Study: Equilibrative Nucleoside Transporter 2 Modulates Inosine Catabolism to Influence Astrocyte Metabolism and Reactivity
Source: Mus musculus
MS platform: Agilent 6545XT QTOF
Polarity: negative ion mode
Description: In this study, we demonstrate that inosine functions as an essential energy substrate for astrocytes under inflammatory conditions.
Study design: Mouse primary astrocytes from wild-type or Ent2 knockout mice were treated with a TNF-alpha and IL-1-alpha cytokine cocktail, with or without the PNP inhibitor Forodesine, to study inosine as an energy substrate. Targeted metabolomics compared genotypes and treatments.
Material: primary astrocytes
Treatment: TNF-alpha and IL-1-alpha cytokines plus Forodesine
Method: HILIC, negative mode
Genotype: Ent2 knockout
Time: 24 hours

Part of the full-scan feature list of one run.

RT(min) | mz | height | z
4.66 | 170.0 | 6.8e2 | -
4.67 | 115.0 | 5.3e3 | -
4.67 | 71.0 | 4.2e3 | 1
4.67 | 110.1 | 3.9e2 | -
4.68 | 133.0 | 5.1e3 | -
4.68 | 73.0 | 2.8e3 | -
4.68 | 225.1 | 2.2e3 | -
4.68 | 89.0 | 1.7e3 | -
4.70 | 160.1 | 7.2e2 | -
4.73 | 61.0 | 4.3e2 | -
4.79 | 272.1 | 3.8e2 | -
4.80 | 115.0 | 5.9e2 | -
4.85 | 79.0 | 4.0e3 | -
4.85 | 81.0 | 2.4e3 | -
4.85 | 386.0 | 1.3e3 | -
4.95 | 141.0 | 9.6e2 | -
5.02 | 346.1 | 3.3e3 | 1
5.02 | 157.0 | 7.1e2 | -
5.12 | 606.1 | 1.2e4 | 1
5.12 | 662.1 | 1.2e3 | -
5.12 | 644.0 | 9.4e2 | -
5.13 | 540.1 | 6.3e2 | -
5.14 | 97.0 | 7.8e3 | -
5.14 | 146.0 | 3.6e3 | -
5.14 | 121.0 | 1.9e3 | -
5.14 | 190.0 | 1.1e3 | -
5.14 | 80.0 | 9.2e2 | -
5.14 | 194.9 | 4.0e2 | -
5.14 | 116.9 | 3.9e2 | -
5.16 | 333.1 | 1.8e3 | -
5.18 | 440.1 | 3.9e2 | -
5.20 | 157.0 | 5.3e2 | -
5.21 | 77.0 | 4.9e3 | -
5.21 | 136.9 | 4.4e2 | -
5.22 | 95.0 | 1.1e3 | -
5.23 | 119.0 | 1.9e3 | -
5.23 | 154.9 | 1.4e3 | -
5.23 | 173.0 | 1.4e3 | -
5.23 | 197.0 | 5.4e2 | -
5.24 | 487.1 | 6.0e2 | -
5.25 | 77.0 | 1.2e3 | -
5.26 | 323.0 | 8.6e3 | 1
5.26 | 121.0 | 2.1e3 | -
5.26 | 317.1 | 6.9e2 | -
5.26 | 63.0 | 4.5e2 | -
5.26 | 62.0 | 4.2e2 | -
5.27 | 79.0 | 5.1e4 | -
5.27 | 146.0 | 4.2e3 | 1
5.27 | 210.0 | 1.9e3 | -
5.27 | 248.0 | 8.7e2 | -
5.27 | 232.0 | 8.5e2 | -
5.28 | 190.0 | 1.1e3 | -
5.29 | 524.1 | 1.7e3 | -
5.30 | 129.0 | 9.4e2 | -
5.30 | 111.0 | 4.5e2 | -
5.31 | 85.0 | 6.7e3 | -
5.32 | 173.0 | 1.2e3 | -
5.34 | 445.1 | 2.4e3 | -
5.35 | 347.0 | 2.6e4 | 1
5.35 | 385.0 | 1.1e3 | -
5.35 | 369.0 | 5.8e2 | -
5.36 | 78.0 | 3.8e2 | -
5.38 | 141.0 | 5.4e2 | -
5.39 | 165.0 | 5.7e2 | -
5.40 | 229.0 | 4.8e2 | -
5.40 | 259.0 | 4.6e2 | -
5.40 | 147.0 | 4.0e2 | -
5.40 | 154.0 | 5.1e2 | -
5.41 | 178.9 | 1.4e3 | -
5.41 | 196.9 | 5.8e2 | -
5.44 | 63.0 | 3.8e3 | -
5.44 | 174.9 | 1.6e3 | -
5.44 | 232.9 | 1.2e3 | -
5.44 | 216.9 | 9.9e2 | -
5.44 | 428.9 | 8.5e2 | -
5.44 | 314.9 | 6.8e2 | -
5.44 | 314.9 | 5.9e2 | -
5.44 | 526.8 | 5.6e2 | -
5.44 | 181.0 | 4.5e2 | -
5.45 | 97.0 | 1.7e5 | -
5.45 | 194.9 | 2.2e4 | -
5.45 | 176.9 | 9.9e3 | -
5.45 | 414.8 | 1.8e3 | -
5.45 | 254.9 | 1.5e3 | -
5.45 | 390.9 | 1.5e3 | -
5.45 | 334.9 | 1.3e3 | -
5.45 | 156.9 | 1.3e3 | -
5.45 | 330.9 | 1.1e3 | -
5.45 | 99.0 | 9.2e2 | -
5.45 | 488.9 | 7.4e2 | -
5.45 | 199.0 | 7.2e2 | -
5.45 | 234.9 | 6.1e2 | -
5.45 | 198.9 | 4.3e2 | -
5.45 | 79.0 | 5.4e5 | 1
5.45 | 236.9 | 5.6e3 | -
5.45 | 292.9 | 4.9e3 | -
5.45 | 278.9 | 3.5e3 | -
5.45 | 296.9 | 7.8e2 | -
5.45 | 158.9 | 7.8e2 | -
5.45 | 512.8 | 6.9e2 | -
5.45 | 316.9 | 6.4e2 | -
5.45 | 412.9 | 5.7e2 | -
5.46 | 260.9 | 6.4e2 | -
5.46 | 259.0 | 6.1e2 | -
5.48 | 354.1 | 9.5e2 | -
5.48 | 250.0 | 7.6e2 | -
5.48 | 129.0 | 5.8e2 | -
5.49 | 426.0 | 2.3e4 | 1
5.49 | 524.0 | 6.5e2 | -
5.52 | 322.0 | 1.5e3 | -
5.55 | 140.0 | 6.3e3 | -
5.55 | 238.0 | 5.4e2 | -
5.57 | 167.0 | 2.8e3 | -
5.58 | 185.0 | 1.3e3 | -
5.62 | 117.0 | 6.2e2 | -
5.63 | 338.1 | 1.3e3 | -
5.63 | 73.0 | 8.4e2 | -
5.63 | 101.0 | 6.6e2 | -
5.63 | 73.0 | 5.2e2 | -
5.69 | 255.2 | 4.0e2 | -
5.70 | 147.0 | 2.1e3 | -
5.70 | 129.0 | 2.7e3 | -
5.70 | 103.0 | 8.8e2 | -
5.71 | 85.0 | 1.1e4 | -
5.71 | 726.2 | 2.6e3 | 1
5.71 | 362.6 | 1.9e3 | -
5.71 | 337.0 | 1.0e3 | -
5.71 | 425.1 | 4.9e2 | -
5.72 | 191.0 | 1.9e4 | 1
5.72 | 168.0 | 4.3e3 | -
5.72 | 403.0 | 2.1e3 | -
5.72 | 123.0 | 4.4e2 | -
5.73 | 88.0 | 5.1e2 | -
5.74 | 242.1 | 8.0e2 | -
5.74 | 86.0 | 5.0e2 | -
5.75 | 111.0 | 1.3e4 | 1
5.75 | 59.0 | 4.7e2 | -
5.76 | 87.0 | 1.7e4 | -
5.76 | 295.0 | 2.3e3 | -
5.77 | 294.0 | 6.0e2 | -
5.80 | 173.0 | 5.6e2 | -
5.86 | 173.0 | 5.6e2 | -
5.86 | 165.0 | 4.0e2 | -
5.90 | 426.0 | 1.0e3 | -
5.90 | 588.0 | 8.0e2 | -
5.90 | 201.0 | 5.7e2 | -
5.91 | 506.0 | 6.4e4 | 1
5.91 | 543.9 | 1.5e3 | -
5.91 | 528.0 | 1.3e3 | -
5.91 | 134.0 | 4.3e2 | -
5.91 | 158.9 | 3.9e2 | -
5.92 | 579.0 | 1.4e3 | -
5.95 | 320.1 | 8.6e3 | 1
5.95 | 302.1 | 5.7e3 | 1
5.96 | 240.1 | 2.5e3 | 1
5.96 | 110.0 | 1.9e3 | -
5.96 | 216.1 | 9.9e2 | -
5.98 | 97.0 | 3.1e3 | -
6.04 | 165.0 | 4.3e2 | -
6.05 | 442.0 | 1.5e3 | -
6.05 | 173.1 | 3.8e2 | -
6.07 | 436.1 | 9.6e2 | -
6.08 | 259.0 | 5.0e2 | -
6.09 | 141.0 | 5.0e2 | -
6.10 | 176.9 | 4.5e2 | -
6.10 | 116.9 | 4.2e2 | -
6.11 | 59.0 | 4.8e2 | -
6.12 | 197.0 | 4.2e2 | -
6.13 | 173.0 | 1.1e3 | -
6.14 | 154.9 | 1.1e3 | -
6.14 | 194.9 | 7.0e2 | -
6.16 | 174.9 | 5.5e2 | -
6.16 | 435.1 | 4.8e2 | -
6.17 | 483.0 | 9.1e3 | 1
6.17 | 520.9 | 6.2e2 | -
6.17 | 504.9 | 5.2e2 | -
6.18 | 403.0 | 4.4e2 | -
6.21 | 403.6 | 1.2e3 | -
6.21 | 143.0 | 4.4e2 | -
6.22 | 128.0 | 6.6e2 | -
6.23 | 611.1 | 5.6e4 | 1
6.23 | 649.1 | 1.2e3 | -
6.23 | 305.6 | 7.6e2 | -
6.23 | 304.1 | 7.4e2 | -
6.23 | 667.1 | 6.5e2 | -
6.24 | 305.1 | 3.3e3 | -
6.24 | 272.1 | 1.5e3 | -
6.24 | 306.1 | 1.3e3 | -
6.24 | 633.1 | 1.1e3 | -
6.35 | 192.0 | 4.0e2 | -
6.36 | 482.0 | 1.6e3 | -
6.36 | 145.1 | 9.0e2 | -
6.36 | 435.1 | 3.8e2 | -
6.39 | 535.1 | 7.5e2 | -
6.49 | 85.0 | 2.0e3 | -
6.49 | 435.1 | 4.8e2 | -
6.49 | 522.0 | 2.4e3 | -
6.49 | 295.0 | 7.0e2 | -
6.51 | 78.0 | 5.4e2 | -
6.63 | 79.0 | 3.3e3 | -
